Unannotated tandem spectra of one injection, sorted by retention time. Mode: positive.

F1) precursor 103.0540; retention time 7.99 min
strong (above 30% of base peak): 85.1041 | medium (5-30%): 74.0838 / 86.1032 | weak (below 5%): 94.0550 / 73.0261 / 57.0711

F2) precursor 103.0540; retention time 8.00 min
strong (above 30% of base peak): 71.0192 / 77.0649 | medium (5-30%): 60.0511 / 70.0061 / 63.0282 / 92.9880 / 76.0877

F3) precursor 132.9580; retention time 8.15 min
strong (above 30% of base peak): 88.9791 | medium (5-30%): 101.0460 / 86.0942 / 87.0767 / 105.0849 / 88.0357 / 115.0485 | weak (below 5%): 90.0815 / 91.1263 / 102.9989

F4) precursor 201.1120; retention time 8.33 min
strong (above 30% of base peak): 183.0882 / 129.0699 | medium (5-30%): 111.0778 / 168.9992 / 147.1392 / 155.0048 | weak (below 5%): 171.0005 / 157.1187 / 173.0291 / 165.1547

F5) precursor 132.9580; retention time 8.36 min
strong (above 30% of base peak): 89.0075 | medium (5-30%): 101.0329 / 105.0528 / 87.0345 / 86.0900 / 88.0524 / 115.0207 | weak (below 5%): 89.9900 / 97.1351 / 91.0476

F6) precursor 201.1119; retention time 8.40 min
strong (above 30% of base peak): 183.1134 / 129.0909 | medium (5-30%): 111.1253 / 155.0881 / 147.1076 / 169.0593 / 171.0464 | weak (below 5%): 173.1185 / 157.0644 / 165.2101

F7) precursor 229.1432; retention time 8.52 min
strong (above 30% of base peak): 211.1221 / 147.0824 / 129.1010 | medium (5-30%): 193.0977 / 111.0846 | weak (below 5%): 197.0887 / 141.1200 / 199.0187 / 187.0932 / 88.1109

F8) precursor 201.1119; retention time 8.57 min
strong (above 30% of base peak): 183.0765 / 129.0660 | medium (5-30%): 111.1004 / 155.0429 / 147.0816 / 169.0183 / 171.0244 | weak (below 5%): 157.0002 / 101.1124 / 173.0691

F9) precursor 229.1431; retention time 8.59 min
strong (above 30% of base peak): 211.1466 / 147.0768 / 129.1042 | medium (5-30%): 193.1623 / 111.0737 | weak (below 5%): 141.1335 / 197.0848 / 199.0755 / 185.1022 / 201.0787

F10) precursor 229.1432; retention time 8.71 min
strong (above 30% of base peak): 211.1439 / 147.0714 / 129.1027 | medium (5-30%): 193.1038 / 111.0598 | weak (below 5%): 83.1179 / 197.0906 / 141.1080 / 187.2395 / 88.1259

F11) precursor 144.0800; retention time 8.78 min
strong (above 30% of base peak): 127.0421 / 112.1147 / 126.0785 / 117.0878 / 98.0878 / 101.0516 / 116.1245 | medium (5-30%): 100.0907 / 99.1369 / 111.0439

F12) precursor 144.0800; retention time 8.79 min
strong (above 30% of base peak): 127.0620 / 112.1426 / 117.0976 | medium (5-30%): 84.1093 / 126.1111 / 116.1122 / 100.0830 / 101.0581 / 111.0717 / 99.0135

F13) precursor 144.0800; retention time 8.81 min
strong (above 30% of base peak): 127.0581 / 117.1568 | medium (5-30%): 112.0705 / 126.1461 / 101.0516 | weak (below 5%): 62.0861 / 113.1015 / 102.0943 / 115.0543 / 100.0662

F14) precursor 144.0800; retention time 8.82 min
strong (above 30% of base peak): 127.0809 / 117.1332 | medium (5-30%): 112.1112 / 84.0906 / 126.1521 / 102.0939 | weak (below 5%): 100.0239 / 88.0891 / 115.1162 / 101.1359

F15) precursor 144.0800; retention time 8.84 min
strong (above 30% of base peak): 127.0754 / 112.1116 | medium (5-30%): 116.1235 / 101.0251 / 128.1519 / 114.9675 / 84.1111 / 98.1298 / 141.1740 / 97.0892

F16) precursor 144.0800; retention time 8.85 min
strong (above 30% of base peak): 127.0403 / 117.1463 / 116.0608 / 112.1324 | medium (5-30%): 118.1155 / 84.1006 / 126.1436 / 100.9661 / 110.9648 | weak (below 5%): 86.0304

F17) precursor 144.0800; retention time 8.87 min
strong (above 30% of base peak): 127.0764 / 117.1294 | medium (5-30%): 126.0942 / 100.9650 | weak (below 5%): 85.0717 / 111.0393 / 88.1144 / 128.1646 / 76.0833

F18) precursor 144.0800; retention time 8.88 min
strong (above 30% of base peak): 127.1140 | medium (5-30%): 112.1464 / 126.1202 / 115.9877 / 98.1263 / 99.9805 | weak (below 5%): 115.1185 / 101.1327 / 128.0916 / 123.0929

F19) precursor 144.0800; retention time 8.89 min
strong (above 30% of base peak): 127.0447 | medium (5-30%): 99.0753 / 126.0952 / 101.0352 / 116.1573 | weak (below 5%): 102.0716 / 128.1506 / 114.9045 / 100.1364

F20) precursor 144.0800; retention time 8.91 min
strong (above 30% of base peak): 127.0734 / 112.1112 | medium (5-30%): 99.1371 / 98.0838 / 101.0596 / 117.0840 / 126.1306 / 88.0897 / 102.0783 | weak (below 5%): 100.1274

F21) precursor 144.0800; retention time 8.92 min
strong (above 30% of base peak): 127.0587 / 99.1061 | medium (5-30%): 126.1229 / 101.0592 / 117.1346 / 85.1154 | weak (below 5%): 113.1507 / 115.0789 / 129.0221 / 67.0535

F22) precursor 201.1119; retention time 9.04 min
strong (above 30% of base peak): 183.1129 / 129.0987 | medium (5-30%): 111.0685 / 147.0947 / 169.0404 | weak (below 5%): 173.1389 / 186.1635 / 157.0364 / 155.0856 / 101.0865

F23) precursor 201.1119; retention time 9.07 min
strong (above 30% of base peak): 183.1354 / 129.0927 | medium (5-30%): 111.1113 / 169.0234 / 147.0824 / 157.0768 | weak (below 5%): 173.1448 / 186.1430 / 155.1097 / 101.0946

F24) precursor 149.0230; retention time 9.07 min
strong (above 30% of base peak): 121.0505 | medium (5-30%): 116.9997 / 107.0813 / 131.0786 | weak (below 5%): 119.0615 / 93.1010 / 135.0814 / 121.9566

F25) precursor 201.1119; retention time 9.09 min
strong (above 30% of base peak): 183.0933 / 129.0564 | medium (5-30%): 111.0817 / 147.0741 / 169.0294 / 157.0279 | weak (below 5%): 186.0980 / 173.1693 / 154.9926 / 165.1229

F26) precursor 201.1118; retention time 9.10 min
strong (above 30% of base peak): 183.0868 / 129.0544 | medium (5-30%): 111.0630 / 147.0995 / 186.0844 | weak (below 5%): 154.9926 / 169.0755 / 101.1053 / 173.0373 / 157.0817

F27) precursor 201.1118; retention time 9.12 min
strong (above 30% of base peak): 183.1447 / 129.0790 | medium (5-30%): 111.1453 / 147.0586 / 157.0637 / 169.0329 | weak (below 5%): 101.1279 / 186.1456 / 155.1378 / 173.1512

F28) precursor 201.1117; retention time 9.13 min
strong (above 30% of base peak): 183.1180 / 129.0734 | medium (5-30%): 111.1004 / 169.0573 / 147.0793 | weak (below 5%): 186.1136 / 156.9942 / 101.1113 / 155.0524 / 173.0888

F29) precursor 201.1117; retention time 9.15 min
strong (above 30% of base peak): 183.1386 / 129.1045 | medium (5-30%): 111.0886 / 169.0370 / 147.0763 / 173.1662 | weak (below 5%): 157.0655 / 186.2331 / 155.0553 / 101.1118

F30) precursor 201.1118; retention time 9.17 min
strong (above 30% of base peak): 183.0443 / 129.0338 | medium (5-30%): 111.0925 / 147.0440 / 169.0316 / 156.9890 / 155.0513 | weak (below 5%): 173.1428 / 186.0500 / 171.1047

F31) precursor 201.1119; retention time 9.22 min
strong (above 30% of base peak): 183.1052 / 129.0752 | medium (5-30%): 111.0879 / 169.0366 / 147.0466 / 145.1564 | weak (below 5%): 101.0843 / 173.0704 / 155.1496 / 157.0078

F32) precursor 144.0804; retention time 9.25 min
strong (above 30% of base peak): 127.0453 / 112.0483 / 126.1166 / 98.0720 / 84.0889 / 100.9419 | medium (5-30%): 116.0968 / 99.1379 / 102.0082 / 100.0123

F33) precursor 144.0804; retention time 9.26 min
strong (above 30% of base peak): 127.0388 / 112.0503 / 126.0790 / 99.0702 / 101.0783 | medium (5-30%): 115.0129 / 100.0905 / 111.1268 / 102.1248 / 113.0314

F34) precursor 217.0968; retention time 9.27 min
strong (above 30% of base peak): 171.1477 / 173.1501 | medium (5-30%): 188.0917 / 132.1724 / 200.0895 / 199.1184 / 198.1907 / 185.1091 / 156.1200 / 155.1307

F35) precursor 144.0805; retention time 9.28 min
strong (above 30% of base peak): 127.0569 / 112.0595 | medium (5-30%): 99.0898 / 98.1191 / 101.0151 / 126.1386 / 116.1426 / 117.1335 / 101.9995 / 115.0353

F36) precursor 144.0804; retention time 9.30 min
strong (above 30% of base peak): 127.0727 / 99.1107 | medium (5-30%): 98.1063 / 126.0966 / 84.1141 / 100.9733 / 116.1209 / 117.1424 / 100.0804 / 114.9916

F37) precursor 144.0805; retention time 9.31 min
strong (above 30% of base peak): 127.0818 / 112.0791 | medium (5-30%): 99.1073 / 98.0911 / 126.0934 / 101.0691 / 116.1087 / 100.0331 / 114.9965 | weak (below 5%): 85.0896

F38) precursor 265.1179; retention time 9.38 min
strong (above 30% of base peak): 247.2750 | medium (5-30%): 147.1627 / 219.1558 / 136.1478 | weak (below 5%): 237.0799 / 223.1125 / 220.1516 / 207.2163 / 221.0984 / 233.2057

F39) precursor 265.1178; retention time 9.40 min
strong (above 30% of base peak): 247.1898 | medium (5-30%): 147.1099 / 219.1330 / 136.1114 | weak (below 5%): 237.0526 / 223.0858 / 220.1330 / 221.0543 / 207.1628 / 233.0586

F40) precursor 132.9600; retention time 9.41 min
strong (above 30% of base peak): 89.0225 | medium (5-30%): 101.0541 / 105.1071 / 87.1044 | weak (below 5%): 88.0508 / 119.0936 / 115.1169 / 97.1226 / 90.0335

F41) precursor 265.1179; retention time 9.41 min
strong (above 30% of base peak): 247.2573 | medium (5-30%): 147.1380 / 219.1915 | weak (below 5%): 237.0999 / 136.1446 / 223.0815 / 221.0994 / 220.1528 / 207.2016 / 233.0607

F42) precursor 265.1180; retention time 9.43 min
strong (above 30% of base peak): 130.1224 / 247.2014 | medium (5-30%): 147.1192 / 219.1283 / 237.0750 | weak (below 5%): 223.0625 / 136.1416 / 220.1484 / 207.1976 / 221.0861

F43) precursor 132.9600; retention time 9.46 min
strong (above 30% of base peak): 89.0131 | medium (5-30%): 101.0606 / 105.1019 / 86.9923 / 86.0831 | weak (below 5%): 88.1250 / 90.0416 / 91.0502 / 115.1377

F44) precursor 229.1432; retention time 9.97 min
strong (above 30% of base peak): 211.1398 / 147.0889 / 129.1007 | medium (5-30%): 193.1270 / 111.1377 / 197.0568 / 201.1842 | weak (below 5%): 187.1048 / 185.0836 / 186.1888

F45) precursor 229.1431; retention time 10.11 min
strong (above 30% of base peak): 211.1255 / 147.0967 / 129.1008 | medium (5-30%): 193.1414 / 197.0528 / 187.1711 | weak (below 5%): 202.0932 / 141.1038 / 201.0854 / 183.0628

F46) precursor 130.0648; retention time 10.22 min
strong (above 30% of base peak): 86.9622 / 84.0944 / 112.1505 / 102.1063 / 113.1092 | medium (5-30%): 86.0920 / 101.0214 / 99.9976 / 99.0397 / 57.9885

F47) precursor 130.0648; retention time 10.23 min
strong (above 30% of base peak): 74.0497 / 84.0709 / 86.9871 / 112.1455 | medium (5-30%): 113.0931 / 86.0754 / 85.0012 / 99.1388 / 100.9996 / 100.0569

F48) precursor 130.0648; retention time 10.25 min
strong (above 30% of base peak): 74.0601 / 87.0634 / 112.1223 / 102.0731 | medium (5-30%): 86.0716 / 98.0561 / 85.0537 / 99.1068 / 113.1253 / 100.0379

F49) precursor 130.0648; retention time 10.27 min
strong (above 30% of base peak): 84.0833 / 87.0552 / 74.0685 / 102.1058 | medium (5-30%): 86.1175 / 99.1157 / 85.0987 / 101.0318 / 103.1301 / 70.0864

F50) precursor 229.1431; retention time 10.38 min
strong (above 30% of base peak): 211.1663 / 147.0806 / 129.1038 | medium (5-30%): 193.1698 / 111.0847 / 187.2312 / 197.1886 | weak (below 5%): 212.1860 / 201.1770 / 202.1093

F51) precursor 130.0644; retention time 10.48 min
strong (above 30% of base peak): 86.9773 / 112.1228 / 113.1403 / 86.0373 | medium (5-30%): 88.0914 / 103.0605 / 101.0349 / 99.0815 / 117.1427 | weak (below 5%): 100.0225

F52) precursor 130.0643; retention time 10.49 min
strong (above 30% of base peak): 87.0933 / 85.1213 | medium (5-30%): 99.0911 | weak (below 5%): 103.0851 / 100.9950 / 59.9898

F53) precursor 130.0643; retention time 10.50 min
strong (above 30% of base peak): 87.1129 / 102.0622 | medium (5-30%): 103.1384 / 85.0462

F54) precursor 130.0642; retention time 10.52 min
strong (above 30% of base peak): 84.0666 / 87.0694 / 112.0620 | medium (5-30%): 86.0522 / 85.0874 / 74.0381 / 113.1111 / 55.9137 / 89.1175 / 126.0415

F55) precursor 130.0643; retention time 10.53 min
strong (above 30% of base peak): 112.1460 / 87.0318 / 85.0272 / 98.0966 / 88.1140 | medium (5-30%): 97.1075 / 99.0204 / 71.9905 | weak (below 5%): 58.0388

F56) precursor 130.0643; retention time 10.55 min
strong (above 30% of base peak): 84.0852 / 87.0746 / 85.0066 | medium (5-30%): 103.1146 / 86.0238 / 99.0310 | weak (below 5%): 60.0589 / 116.1108 / 119.9996

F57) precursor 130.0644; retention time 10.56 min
strong (above 30% of base peak): 84.0808 / 87.0325 | medium (5-30%): 113.1491 / 85.0910 / 86.1152 | weak (below 5%): 91.1074 / 100.1161 / 101.1019 / 89.0692 / 72.0376

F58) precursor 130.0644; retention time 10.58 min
strong (above 30% of base peak): 86.9645 | medium (5-30%): 98.1200 / 102.1313 / 86.0506 / 113.1041 / 103.1185 / 99.1248 / 101.1218 / 97.1327 / 100.0347

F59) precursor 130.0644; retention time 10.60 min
strong (above 30% of base peak): 86.9600 / 112.0942 / 102.1378 | medium (5-30%): 88.0677 / 98.1109 / 113.1178 / 85.0171 / 99.1267 / 101.1043 | weak (below 5%): 57.0176

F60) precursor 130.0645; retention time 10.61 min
strong (above 30% of base peak): 84.0643 / 87.0270 | medium (5-30%): 102.1070 / 112.1142 / 88.0676 / 85.9838 / 98.1338 / 85.0914 | weak (below 5%): 103.0895 / 115.0650

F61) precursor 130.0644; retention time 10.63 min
strong (above 30% of base peak): 84.0742 / 86.9603 | medium (5-30%): 112.0869 / 86.1069 / 113.0887 / 98.1091 / 70.0954 / 91.1080 | weak (below 5%): 103.0360 / 101.1239

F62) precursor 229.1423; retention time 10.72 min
strong (above 30% of base peak): 211.1730 / 147.0841 | medium (5-30%): 129.1015 / 193.1254 / 187.2112 / 197.1018 / 111.1236 | weak (below 5%): 201.0730 / 88.0801 / 212.1978

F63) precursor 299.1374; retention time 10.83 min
strong (above 30% of base peak): 271.2466 | medium (5-30%): 284.1778 / 282.2242 / 254.2157 / 240.1669 / 257.1936 / 255.2161 / 239.1714 / 281.2475 / 226.1505

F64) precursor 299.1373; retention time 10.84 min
strong (above 30% of base peak): 271.2231 | medium (5-30%): 284.1725 / 240.1778 / 282.2061 / 257.2058 / 239.1787 / 254.1779 / 255.2122 / 226.1431 / 281.2505

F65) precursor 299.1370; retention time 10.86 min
strong (above 30% of base peak): 271.2145 | medium (5-30%): 284.1754 / 240.1602 / 239.1635 / 257.1754 / 255.1914 / 282.1797 / 254.1756 / 226.1274 / 281.1954

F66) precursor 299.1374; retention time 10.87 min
strong (above 30% of base peak): 271.2086 | medium (5-30%): 284.2081 / 240.1823 / 255.2348 / 239.1955 / 257.2134 / 254.2029 / 282.2048 / 226.1718 / 281.2535

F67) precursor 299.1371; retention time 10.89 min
strong (above 30% of base peak): 271.2198 | medium (5-30%): 284.2372 / 240.1816 / 257.2127 / 255.2228 / 239.1858 / 254.2103 / 282.2421 / 226.1733 / 281.2659

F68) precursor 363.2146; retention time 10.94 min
strong (above 30% of base peak): 327.3132 / 309.2892 / 345.3346 | medium (5-30%): 267.2771 / 297.2873 / 291.2538 / 269.2764 / 281.2482 / 121.1092 / 249.2331

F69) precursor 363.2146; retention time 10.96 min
strong (above 30% of base peak): 327.3094 / 345.3028 / 309.2779 | medium (5-30%): 267.2603 / 297.3029 / 281.2821 / 291.2870 / 269.2961 / 121.1026 / 249.2316

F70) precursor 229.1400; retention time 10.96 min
strong (above 30% of base peak): 211.1523 / 147.0882 / 129.0888 | medium (5-30%): 187.1292 / 197.2066 / 193.2073 / 183.1403 / 201.1100 | weak (below 5%): 212.2019 / 173.1915

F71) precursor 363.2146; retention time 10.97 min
strong (above 30% of base peak): 327.2820 / 309.2522 / 345.2821 | medium (5-30%): 267.2520 / 297.2489 / 291.2527 / 269.2284 / 281.2360 / 121.0799 / 315.2626

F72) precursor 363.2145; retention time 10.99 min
strong (above 30% of base peak): 327.3522 / 309.3282 / 345.3365 | medium (5-30%): 267.2821 / 297.3063 / 291.3064 / 269.2580 / 281.3044 / 121.1298 / 249.2699

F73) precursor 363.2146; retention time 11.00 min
strong (above 30% of base peak): 327.3403 / 309.3099 / 345.3355 | medium (5-30%): 267.2773 / 297.2856 / 291.2817 / 281.3037 / 269.2811 / 121.1318 / 279.3178

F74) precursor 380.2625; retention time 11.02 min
strong (above 30% of base peak): 210.0793 | medium (5-30%): 280.2176 / 209.1244 / 167.0780 / 279.2317 / 181.0522 / 139.0403 / 153.0379 | weak (below 5%): 336.3240 / 121.1233

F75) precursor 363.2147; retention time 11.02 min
strong (above 30% of base peak): 327.3084 / 309.3019 / 345.3070 | medium (5-30%): 267.2548 / 297.3227 / 281.2756 / 291.2670 / 269.2924 / 121.1194 / 249.2325

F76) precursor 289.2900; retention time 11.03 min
strong (above 30% of base peak): 107.1443 | weak (below 5%): 203.1493

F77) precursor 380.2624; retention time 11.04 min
strong (above 30% of base peak): 210.0739 | medium (5-30%): 209.0757 / 280.2174 / 167.0348 / 279.2141 / 181.0377 / 138.9822 | weak (below 5%): 153.0178 / 336.2682 / 362.2975

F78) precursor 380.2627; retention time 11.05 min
strong (above 30% of base peak): 210.0846 | medium (5-30%): 209.1311 / 280.2325 / 167.0439 / 279.2673 / 181.0735 / 139.0246 / 153.0567 | weak (below 5%): 336.3258 / 121.0162

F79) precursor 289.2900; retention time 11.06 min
strong (above 30% of base peak): 106.1184 | medium (5-30%): 88.0995 / 271.3200 / 107.0740 | weak (below 5%): 102.1225

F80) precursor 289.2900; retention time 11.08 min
strong (above 30% of base peak): 106.1312 | medium (5-30%): 88.1189 / 107.1243 | weak (below 5%): 89.1100

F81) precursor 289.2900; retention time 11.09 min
strong (above 30% of base peak): 106.1314 / 271.3318 / 88.0943 | medium (5-30%): 107.1107 | weak (below 5%): 89.1070 / 245.3019 / 226.2456 / 271.9606

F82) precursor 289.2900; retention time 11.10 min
strong (above 30% of base peak): 107.1341 / 89.1238 | weak (below 5%): 215.0532 / 257.1806 / 177.0677 / 261.1791

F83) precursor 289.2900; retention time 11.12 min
strong (above 30% of base peak): 270.3315 / 106.1129 / 271.3184 | medium (5-30%): 88.1152 / 102.1001 / 244.3020 | weak (below 5%): 107.1100 / 89.0730 / 226.2679

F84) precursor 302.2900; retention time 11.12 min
strong (above 30% of base peak): 201.1609 / 285.2500 / 132.1419 / 202.1529 | medium (5-30%): 183.1504 / 246.2993 / 104.1084 / 173.1356 / 228.2397 / 155.1354

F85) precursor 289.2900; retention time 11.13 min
strong (above 30% of base peak): 106.1421 / 271.3389 / 88.1208 | medium (5-30%): 107.1296 | weak (below 5%): 226.2854 / 245.2602 / 103.1252

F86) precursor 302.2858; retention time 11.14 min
strong (above 30% of base peak): 201.1844 / 285.2519 / 132.1465 / 202.1796 | medium (5-30%): 183.1794 / 246.3056 / 104.1056 / 173.1505 / 228.2405 / 131.1405

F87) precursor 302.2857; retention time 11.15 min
strong (above 30% of base peak): 201.1998 / 132.1424 / 202.1823 / 285.2745 | medium (5-30%): 183.1834 / 246.2912 / 104.1301 / 173.1810 / 228.2578 / 131.1530

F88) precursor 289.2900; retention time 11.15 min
strong (above 30% of base peak): 106.1472 / 271.3381 / 88.1245 | medium (5-30%): 107.1182 | weak (below 5%): 89.1095

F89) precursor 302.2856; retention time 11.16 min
strong (above 30% of base peak): 201.1278 / 132.1108 / 202.1401 | medium (5-30%): 104.0904 / 285.2299 / 183.1471 / 246.2811 / 131.1074 / 173.1480 / 158.1278

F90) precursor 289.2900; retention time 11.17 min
strong (above 30% of base peak): 106.1444 / 271.3333 | medium (5-30%): 107.1394

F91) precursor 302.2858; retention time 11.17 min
strong (above 30% of base peak): 201.1281 / 132.0909 / 202.1310 | medium (5-30%): 104.0613 / 131.0839 / 183.1299 / 246.2356 / 285.2365 / 158.1202 / 173.0785

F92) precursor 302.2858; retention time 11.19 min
strong (above 30% of base peak): 201.1925 / 132.1265 / 202.1599 / 104.0744 | medium (5-30%): 131.1341 / 183.1566 / 246.3076 / 285.2919 / 173.1835 / 158.1644

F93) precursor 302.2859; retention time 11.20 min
strong (above 30% of base peak): 201.1466 / 132.0987 / 202.1760 / 104.1028 | medium (5-30%): 131.1347 / 183.1268 / 285.2854 / 246.2556 / 158.1700 / 173.1173

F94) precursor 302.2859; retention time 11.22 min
strong (above 30% of base peak): 201.1259 / 132.1008 / 202.1275 / 104.0856 | medium (5-30%): 131.1237 / 183.1424 / 285.2258 / 246.2620 / 158.1314 / 173.1125

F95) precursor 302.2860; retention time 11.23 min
strong (above 30% of base peak): 201.1739 / 132.1165 / 202.1687 / 104.1014 | medium (5-30%): 131.1256 / 183.1674 / 285.2404 / 246.3014 / 158.1691 / 173.1900

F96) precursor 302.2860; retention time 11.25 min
strong (above 30% of base peak): 201.1635 / 132.1064 / 202.1609 / 104.1113 | medium (5-30%): 131.0874 / 183.1420 / 246.3012 / 285.3066 / 158.1422 / 103.1207

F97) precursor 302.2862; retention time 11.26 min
strong (above 30% of base peak): 132.1116 / 201.1511 / 202.1423 / 104.0883 | medium (5-30%): 131.1392 / 183.1372 / 246.2770 / 158.1793 / 103.1004 / 173.1263

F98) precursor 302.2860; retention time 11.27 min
strong (above 30% of base peak): 132.1295 / 201.1865 / 202.1924 / 104.1394 | medium (5-30%): 131.1223 / 183.1750 / 246.3050 / 158.1720 / 103.1245 / 176.1752

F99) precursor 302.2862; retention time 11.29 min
strong (above 30% of base peak): 132.1233 / 201.1967 / 202.1616 / 104.1121 | medium (5-30%): 131.1240 / 183.1672 / 158.1831 / 246.2958 / 103.1270 / 176.1567

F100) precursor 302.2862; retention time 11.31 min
strong (above 30% of base peak): 132.1128 / 201.1658 / 202.1751 / 104.0872 | medium (5-30%): 131.1254 / 183.1848 / 158.1657 / 103.1120 / 176.1464 / 150.1472

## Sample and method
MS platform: LTQ Orbitrap Velos (Thermo Scientific)
This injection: run type: pooled QC
Title: MetaboLights MTBLS146 - GNPS Pregnancy-Induced Metabolic Phenotype Variations in Maternal Plasma
